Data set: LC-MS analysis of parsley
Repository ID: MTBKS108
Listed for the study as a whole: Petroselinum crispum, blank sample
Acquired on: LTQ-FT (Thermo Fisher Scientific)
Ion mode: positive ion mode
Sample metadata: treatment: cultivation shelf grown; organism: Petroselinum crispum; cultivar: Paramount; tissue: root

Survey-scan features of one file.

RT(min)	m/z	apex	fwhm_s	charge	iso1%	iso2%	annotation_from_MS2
60.34	564.2361	3.3e5	70	-	-	-
60.63	796.2863	1.8e5	104	1	44	-
60.63	789.8129	1.8e4	121	-	-	-
61.24	597.2681	4.6e4	53	-	-	-
61.80	280.2267	4.1e5	58	-	-	-	C17H30NO2+
62.04	798.3095	1.5e6	58	1	41	-
62.04	584.2635	9.0e4	93	-	-	-
62.04	1127.6566	5.7e4	58	-	-	-
62.04	677.0159	5.1e4	123	-	-	-
62.04	481.1379	4.8e4	88	-	-	-
62.04	516.9758	4.4e4	105	-	-	-
62.04	480.4920	3.0e4	227	-	-	-
62.20	566.2521	1.4e8	41	1	30	9
62.20	517.7171	2.3e5	54	-	-	-
62.20	843.1008	2.1e5	54	-	-	-
62.20	959.6840	2.0e5	88	-	-	-
62.20	562.9529	1.9e5	105	-	-	-
62.20	962.2386	1.9e5	54	-	-	-
62.20	964.8301	1.8e5	54	-	-	-
62.20	561.1939	1.7e5	54	-	-	-
62.20	750.2115	1.6e5	54	-	-	-
62.20	614.7400	1.2e5	39	-	-	-
62.20	520.7134	1.0e5	75	-	-	-
62.20	563.8333	1.0e5	88	-	-	-
62.20	560.3239	9.5e4	88	-	-	-
62.20	675.7558	9.1e4	41	-	-	-
62.20	482.1022	8.8e4	105	-	-	-
62.20	519.2125	8.6e4	54	-	-	-
62.20	615.7902	6.9e4	70	-	-	-
62.20	518.4641	6.7e4	57	-	-	-
62.20	198.1852	6.0e4	70	-	-	-
62.48	262.2162	7.2e5	57	-	-	-	C17H28NO+
62.99	782.3088	6.0e5	92	1	39	19
62.99	628.2883	1.2e5	124	-	-	-
62.99	184.0894	1.1e4	176	-	-	-
63.27	578.2523	5.0e5	53	-	-	-
63.27	741.2809	1.7e5	70	-	-	-
63.27	747.0851	1.7e4	194	-	-	-
63.57	816.3154	9.0e4	88	-	-	-
63.57	609.2673	4.0e4	88	-	-	-
64.46	380.1884	3.2e6	51	1	23	-
64.46	782.3078	4.1e5	69	-	-	-
64.46	596.2628	2.6e5	123	1	31	-
64.46	725.2872	2.6e5	123	-	-	-
64.46	673.2184	1.9e4	242	-	-	-
64.46	520.7165	1.7e4	123	-	-	-
64.71	316.2841	2.8e5	69	-	-	-
64.71	789.8441	1.9e4	175	-	-	-
65.02	568.2681	5.5e5	72	-	-	-
65.31	564.2369	1.0e5	72	1	36	-
65.31	550.2574	4.7e4	243	-	-	-
65.31	560.7668	1.0e4	105	-	-	-
65.31	325.2137	6.6e3	175	-	-	-
65.91	451.2432	7.4e4	91	-	-	-
66.23	196.0162	8.2e3	271	-	-	-
66.53	716.3560	1.3e5	137	1	35	-
66.53	519.7134	1.1e4	82	-	-	-
66.82	357.2444	1.2e4	330	-	-	-
67.38	377.2425	4.7e4	81	-	-	-
67.38	1127.6409	2.6e4	222	-	-	-
67.38	1120.6224	2.5e4	154	-	-	-
67.38	561.1957	2.2e4	153	-	-	-
67.38	520.4642	1.2e4	222	-	-	-
67.38	517.9668	1.1e4	137	-	-	-
67.60	564.2370	2.6e5	47	1	30	-
67.60	747.0936	1.8e4	191	-	-	-
68.16	359.2619	1.1e4	104	-	-	-
68.16	184.0890	8.8e3	226	-	-	-
68.79	410.3034	2.5e4	72	-	-	-
69.07	579.2544	4.0e5	54	-	-	-
69.07	343.2658	2.2e4	310	-	-	-
69.36	381.2418	1.1e4	223	-	-	-
69.63	716.3573	8.2e4	72	-	-	-
69.83	634.3149	9.6e6	42	1	38	-
69.83	632.2989	4.6e5	89	-	-	-
70.06	550.2571	7.9e7	44	1	31	9
70.06	964.8216	1.8e5	56	-	-	-
70.06	519.2127	1.6e5	72	-	-	-
70.06	843.0977	1.5e5	102	-	-	-
70.06	959.6783	1.2e5	56	-	-	-
70.06	516.9729	1.1e5	56	-	-	-
70.06	612.6492	1.1e5	44	-	-	-
70.06	748.6386	9.7e4	44	-	-	-
70.06	747.0866	9.5e4	56	-	-	-
70.06	1124.1178	8.9e4	56	-	-	-
70.06	562.0737	8.6e4	71	-	-	-
70.06	610.5662	7.2e4	71	-	-	-
70.06	677.0259	5.2e4	105	-	-	-
70.26	562.2211	6.3e5	60	-	-	-
70.26	562.9537	1.2e5	60	-	-	-
70.26	517.7162	1.2e5	88	-	-	-
70.26	614.7402	1.0e5	71	-	-	-
70.26	967.4199	8.8e4	108	-	-	-
70.26	560.3230	7.6e4	60	-	-	-
70.26	846.0767	7.0e4	72	-	-	-
70.26	394.9180	6.9e4	171	-	-	-
70.26	425.2967	6.7e4	171	-	-	-
70.26	613.6903	6.2e4	93	-	-	-
70.26	520.7116	4.2e4	105	-	-	-
70.56	410.3055	2.8e4	102	-	-	-
